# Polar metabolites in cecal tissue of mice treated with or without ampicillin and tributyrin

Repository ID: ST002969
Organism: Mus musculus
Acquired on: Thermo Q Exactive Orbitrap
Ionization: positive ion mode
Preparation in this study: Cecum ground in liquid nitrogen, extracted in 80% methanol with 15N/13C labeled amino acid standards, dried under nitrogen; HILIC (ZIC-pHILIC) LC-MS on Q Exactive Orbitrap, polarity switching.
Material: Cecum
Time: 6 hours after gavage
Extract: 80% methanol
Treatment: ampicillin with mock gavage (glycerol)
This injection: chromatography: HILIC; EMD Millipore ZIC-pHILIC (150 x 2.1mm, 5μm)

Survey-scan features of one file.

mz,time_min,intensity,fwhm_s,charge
118.086,10.98,4.6e7,17,1
122.084,10.98,2.3e7,12,-
70.065,10.98,9.1e6,13,1
72.081,10.98,8.3e6,13,1
100.112,10.98,4.3e6,17,-
124.100,10.98,2.7e6,21,-
58.065,10.98,1.2e6,8,-
143.118,10.98,1.1e6,10,-
75.075,10.98,8.7e5,13,-
117.067,10.98,7.7e5,23,-
121.081,10.98,7.6e5,10,-
327.158,11.01,7.5e5,13,-
104.072,11.04,1.1e6,15,-
104.107,11.11,2.0e9,11,1
105.110,11.11,1.1e8,11,1
58.065,11.11,5.9e6,10,-
72.987,11.11,4.6e6,11,-
207.206,11.11,4.4e6,8,-
59.073,11.11,1.4e6,13,-
221.186,11.14,7.2e5,11,-
265.112,11.24,1.1e6,13,-
203.139,11.24,1.0e6,27,-
60.081,11.27,2.1e7,10,1
86.096,11.27,1.9e6,12,-
87.092,11.27,1.0e6,10,-
322.055,11.27,9.3e5,15,1
267.134,11.30,1.9e6,19,-
234.077,11.30,1.8e6,27,-
126.102,11.30,8.2e5,12,-
284.099,11.30,7.8e5,14,1
212.095,11.33,1.1e7,21,1
170.092,11.33,8.3e6,17,1
171.113,11.33,2.4e6,62,1
86.060,11.33,1.2e6,17,-
164.092,11.33,7.5e5,15,-
134.117,11.36,7.8e5,12,-
107.052,11.36,6.8e5,10,-
90.091,11.40,7.5e6,10,1
146.081,11.43,3.1e6,15,1
143.081,11.43,1.5e6,15,1
148.097,11.43,8.5e5,12,1
58.065,11.46,9.9e5,8,-
106.086,11.56,1.2e7,12,1
88.076,11.56,2.1e6,106,1
162.112,11.59,3.6e8,15,1
160.133,11.59,4.4e7,17,1
137.071,11.59,1.4e6,12,-
163.109,11.59,1.3e6,15,-
120.102,11.62,6.6e5,21,-
59.060,11.65,2.8e7,10,1
146.117,11.72,1.7e7,17,1
151.035,11.75,1.6e6,27,1
189.123,11.75,8.9e5,15,-
122.081,11.78,2.3e7,14,1
190.107,11.82,2.2e6,19,1
136.062,11.82,8.4e5,106,-
167.048,11.98,1.3e6,17,1
224.113,11.98,1.2e6,19,1
118.086,12.07,2.6e7,19,1
212.095,12.07,1.1e7,33,-
205.068,12.07,3.7e6,16,1
100.075,12.07,1.9e6,19,1
86.060,12.07,1.4e6,35,-
134.081,12.07,8.7e5,46,-
87.044,12.07,7.6e5,16,1
104.070,12.11,1.5e7,35,1
182.081,12.11,1.1e7,14,1
192.108,12.11,2.0e6,14,-
165.055,12.11,1.2e6,14,1
136.076,12.11,8.4e5,14,-
139.050,12.17,4.2e6,27,1
164.128,12.17,2.8e6,10,1
103.086,12.17,1.4e6,10,1
137.071,12.20,4.3e7,10,1
293.063,12.20,8.6e5,17,1
256.081,12.20,6.8e5,19,-
76.076,12.30,7.5e5,10,-
117.066,12.33,2.9e6,21,-
160.076,12.40,2.0e7,16,1
177.102,12.40,1.5e7,16,1
388.190,12.46,7.4e5,21,1
175.108,12.50,2.9e6,16,1
188.103,12.50,6.6e5,14,1
170.092,12.56,2.3e6,16,1
59.060,12.66,1.5e6,31,1
127.050,12.66,1.1e6,14,1
239.139,12.69,7.1e5,39,1
174.087,12.79,1.1e6,17,-
234.077,12.79,9.3e5,21,1
276.191,12.85,1.3e6,12,1
280.092,12.88,5.4e6,11,1
296.066,12.92,4.4e6,11,1
362.083,12.92,1.1e6,15,-
104.107,12.95,2.7e6,17,1
537.195,12.95,9.2e6,9,1
553.168,12.95,4.1e6,11,1
526.197,12.95,1.4e6,9,2
258.110,12.98,1.4e8,17,1
72.987,12.98,2.2e6,11,-
794.296,12.98,2.5e6,9,1
654.748,12.98,7.3e5,7,2
262.103,13.01,2.1e6,13,-
515.213,13.01,1.3e7,11,1
668.264,13.01,1.2e6,9,1
284.106,13.04,2.0e6,17,-
646.282,13.05,1.3e6,11,1
389.179,13.07,6.2e6,13,1
651.318,13.11,9.2e5,13,1
520.249,13.11,7.6e5,11,1
87.079,13.16,1.2e6,21,-
72.055,13.16,1.2e6,19,-
132.027,13.16,1.1e6,15,-
57.045,13.16,8.3e5,17,-
115.050,13.16,7.2e5,25,-
230.096,13.20,2.4e6,28,-
525.285,13.20,1.4e6,13,1
132.077,13.23,1.6e9,25,1
263.146,13.23,2.5e7,19,1
133.074,13.23,1.8e7,25,1
72.987,13.23,4.1e6,11,-
154.059,13.29,1.6e6,13,-
170.032,13.29,1.5e6,15,-
132.027,13.32,1.1e6,10,-
57.045,13.32,6.7e5,11,-
129.066,13.35,1.9e6,8,-
217.129,13.35,1.1e6,13,-
343.164,13.39,8.1e5,17,-
90.055,13.45,9.2e7,15,1
168.077,13.45,1.4e6,13,1
94.062,13.45,9.9e5,13,-
131.081,13.45,7.6e5,13,-
250.051,13.45,6.7e5,17,-
120.065,13.48,4.7e7,15,1
102.055,13.48,6.9e6,15,1
74.060,13.48,4.1e6,15,1
125.076,13.48,2.1e6,15,-
190.107,13.48,1.0e6,48,-
178.058,13.55,8.3e5,23,-
100.112,13.55,7.7e5,8,-
146.092,13.58,6.8e6,15,1
189.123,13.58,9.7e5,17,1
262.128,13.61,1.1e6,13,1
156.077,13.64,6.8e7,27,1
165.088,13.64,8.5e6,27,-
110.071,13.64,4.0e6,29,1
247.057,13.64,1.4e6,13,1
157.074,13.64,7.4e5,27,1
349.117,13.74,1.1e7,15,1
110.027,13.74,3.3e6,15,1
123.055,13.74,6.8e5,55,1
248.113,13.80,8.4e5,13,1
120.102,13.83,1.9e6,152,-
239.139,13.83,7.7e5,33,-
176.103,13.83,7.4e5,15,-
322.106,13.87,1.7e6,13,1
104.070,13.93,3.6e7,17,1
87.044,13.93,6.6e6,17,1
86.060,13.93,6.1e6,17,1
105.074,13.93,1.6e6,17,1
252.108,13.93,1.0e6,19,1
225.123,13.99,2.3e6,15,1
108.011,13.99,1.2e6,8,-
72.988,14.02,8.9e5,8,-
147.076,14.09,2.3e8,19,1
126.022,14.09,1.5e8,15,1
130.050,14.09,7.2e7,19,1
84.044,14.09,9.5e6,17,1
251.036,14.09,6.4e6,15,1
167.048,14.09,4.7e6,15,1
143.048,14.09,2.7e6,17,-
171.076,14.09,2.3e6,19,1
176.092,14.09,1.8e6,13,1
148.073,14.09,1.7e6,19,-
127.021,14.09,1.2e6,17,-
376.051,14.09,6.9e5,13,-
501.066,14.09,1.4e6,19,1
626.080,14.09,8.8e5,25,1
101.071,14.12,4.3e6,17,1
290.134,14.12,1.5e6,15,1
72.988,14.12,1.3e6,9,-
104.107,14.18,7.7e5,40,-
198.123,14.25,7.5e5,15,-
72.988,14.25,7.3e5,8,-
62.060,14.34,1.0e7,27,1
118.061,14.34,8.2e6,17,1
170.057,14.34,8.8e5,21,-
120.065,14.41,7.8e5,42,-
76.039,14.44,7.7e6,17,1
133.061,14.47,1.4e7,15,1
87.055,14.47,1.3e6,15,1
155.043,14.47,1.2e6,12,1
266.123,14.50,3.3e6,17,1
228.098,14.50,1.6e6,17,1
100.112,14.53,9.3e5,67,-
136.062,14.63,9.9e5,80,-
194.084,14.66,9.0e5,299,1
86.060,14.66,8.3e5,23,-
216.063,14.69,8.6e6,15,1
332.561,14.69,3.6e6,15,2
664.116,14.70,1.6e7,15,1
542.068,14.70,8.2e5,15,1
106.050,14.72,1.5e7,19,1
123.055,14.72,5.0e6,21,1
295.113,14.72,2.1e6,19,1
60.044,14.72,1.4e6,19,-
88.039,14.72,1.1e6,19,-
110.057,14.72,6.7e5,17,-
348.070,14.75,1.5e7,15,1
136.062,14.75,1.3e6,11,-
116.070,14.75,7.3e5,46,-
559.158,14.76,2.0e6,15,1
176.103,14.78,7.3e7,17,1
159.076,14.78,2.2e7,17,1
113.071,14.78,1.4e6,19,-
177.100,14.78,7.9e5,17,1
70.065,14.78,6.6e5,13,-
251.069,14.88,7.3e5,17,1
399.144,14.91,2.2e6,23,-
330.073,14.94,1.2e6,15,-
308.091,14.97,5.1e7,13,1
179.048,14.97,7.3e5,13,1
615.175,15.01,1.4e6,13,1
519.179,15.01,1.0e6,17,1
266.160,15.04,2.0e6,29,1
346.047,15.04,9.4e5,17,-
72.988,15.07,6.5e5,10,-
491.157,15.11,1.1e6,13,1
513.140,15.14,8.9e5,15,1
185.071,15.17,8.0e5,23,-
184.073,15.20,2.5e8,21,1
367.139,15.20,6.0e6,10,1
262.050,15.20,1.4e6,25,-
206.055,15.20,1.2e6,25,-
86.096,15.20,6.5e5,29,-
58.065,15.23,9.8e5,23,-
222.029,15.23,8.3e5,21,-
132.077,15.26,6.0e6,8,-
72.988,15.29,1.0e6,10,-
148.060,15.33,1.6e8,17,1
151.625,15.33,5.5e7,19,2
130.050,15.33,2.2e7,15,1
84.044,15.33,8.5e6,17,1
102.055,15.33,8.1e6,15,1
152.124,15.33,7.4e5,19,-
260.197,15.36,3.1e6,17,1
154.074,15.36,1.4e6,17,-
72.989,15.36,6.9e5,6,-
123.055,15.48,8.5e5,202,-
652.229,15.49,1.6e6,13,1
144.618,15.52,8.7e5,19,-
162.076,15.55,5.3e6,13,1
310.113,15.58,6.5e5,15,1
527.158,15.58,9.3e6,17,1
543.132,15.58,4.4e6,17,1
522.203,15.58,2.5e6,17,1
245.113,15.61,2.8e6,15,1
116.034,15.61,9.9e5,15,1
638.213,15.61,1.4e6,13,1
134.045,15.64,1.5e7,15,1
88.039,15.64,2.5e6,15,1
489.114,15.64,2.5e6,15,1
689.211,15.71,7.6e5,23,1
276.119,15.80,1.7e6,14,1
173.021,15.83,4.7e6,14,1
90.091,15.83,3.3e6,8,1
98.984,15.83,1.1e6,14,-
195.003,15.83,7.2e5,14,1
205.082,15.86,2.2e6,14,1
231.097,15.86,1.1e6,16,1
560.079,15.90,1.3e6,16,1
233.149,15.99,1.5e6,14,1
203.150,16.03,2.5e6,21,1
428.036,16.03,7.3e5,17,1
191.066,16.03,6.6e5,15,-
634.114,16.13,1.1e6,11,1
212.043,16.15,2.7e7,15,1
132.077,16.15,6.6e6,17,1
423.078,16.15,2.6e6,11,1
179.128,16.15,1.1e6,23,-
357.249,16.15,9.8e5,21,1
608.089,16.16,7.0e5,17,1
296.097,16.22,7.9e5,19,1
560.090,16.22,1.2e6,11,1
192.032,16.25,2.8e6,21,1
349.054,16.25,1.1e6,17,1
353.062,16.25,7.0e5,15,1
175.144,16.31,3.2e6,21,1
114.066,16.34,9.5e6,69,1
142.026,16.34,3.6e6,23,1
242.642,16.38,2.3e6,18,2
90.055,16.38,7.9e5,95,-
59.060,16.38,7.2e5,767,1
689.211,16.38,1.3e6,17,1
250.051,16.51,1.3e6,18,-
234.077,16.51,6.7e5,25,1
161.128,16.57,3.0e6,14,1
189.160,16.86,7.5e6,17,1
308.091,16.86,2.5e6,48,1
239.139,16.86,9.2e5,167,-
522.203,16.87,9.1e5,19,1
212.095,16.89,1.5e7,150,1
86.060,16.89,9.0e5,184,1
684.255,16.90,6.9e6,17,1
505.176,16.90,1.1e6,17,1
487.165,16.90,6.6e5,17,1
171.113,16.92,1.7e6,299,-
205.118,16.92,7.9e5,15,1
689.210,16.93,5.5e6,19,1
705.184,16.93,2.3e6,19,1
508.003,17.18,9.7e5,19,1
291.130,17.24,7.7e5,16,1
364.065,17.34,9.8e5,16,1
188.115,17.40,7.2e5,16,2
327.596,17.50,7.2e5,16,2
246.181,17.63,5.0e6,19,1
277.103,17.79,9.5e5,16,1
60.056,18.05,1.0e7,46,1
84.911,18.12,1.6e6,23,-
161.128,18.15,6.7e6,21,1
635.141,18.15,1.5e6,9,1
471.218,18.18,6.7e6,11,1
651.114,18.21,5.0e6,11,1
613.159,18.25,2.1e7,17,1
307.083,18.27,5.2e6,15,2
509.174,18.28,2.3e6,9,1
689.070,18.28,8.2e5,11,1
727.026,18.31,6.6e5,9,1
250.051,18.37,5.4e6,17,1
94.929,18.66,1.1e7,25,-
176.875,18.66,5.0e6,23,1
96.928,18.66,1.7e6,25,-
122.924,18.69,1.0e6,29,1
160.901,18.85,2.8e6,14,1
78.956,18.89,3.4e6,18,-
144.927,18.98,4.3e6,17,1
198.956,19.11,8.6e5,19,1
128.953,19.14,1.5e7,21,1
90.976,19.14,4.5e6,23,1
62.982,19.14,4.1e6,25,-
64.016,19.14,3.8e6,29,1
168.946,19.14,2.0e6,19,1
234.918,19.14,8.4e5,19,1
196.941,19.14,6.7e5,21,-
234.077,19.18,7.3e5,29,1
147.113,19.21,7.4e6,17,1
130.086,19.21,1.6e6,17,1
175.119,19.50,3.4e7,31,1
185.127,19.66,4.2e6,31,-
72.081,20.29,7.2e5,89,-
188.176,22.68,6.7e6,44,1
100.112,25.57,1.5e6,754,-
102.128,25.60,8.5e5,655,1
88.112,26.76,1.0e6,601,-
74.096,26.80,7.3e5,491,-
276.196,26.93,1.5e6,16,1
172.133,26.96,8.5e5,42,1
338.341,27.00,7.5e5,14,1
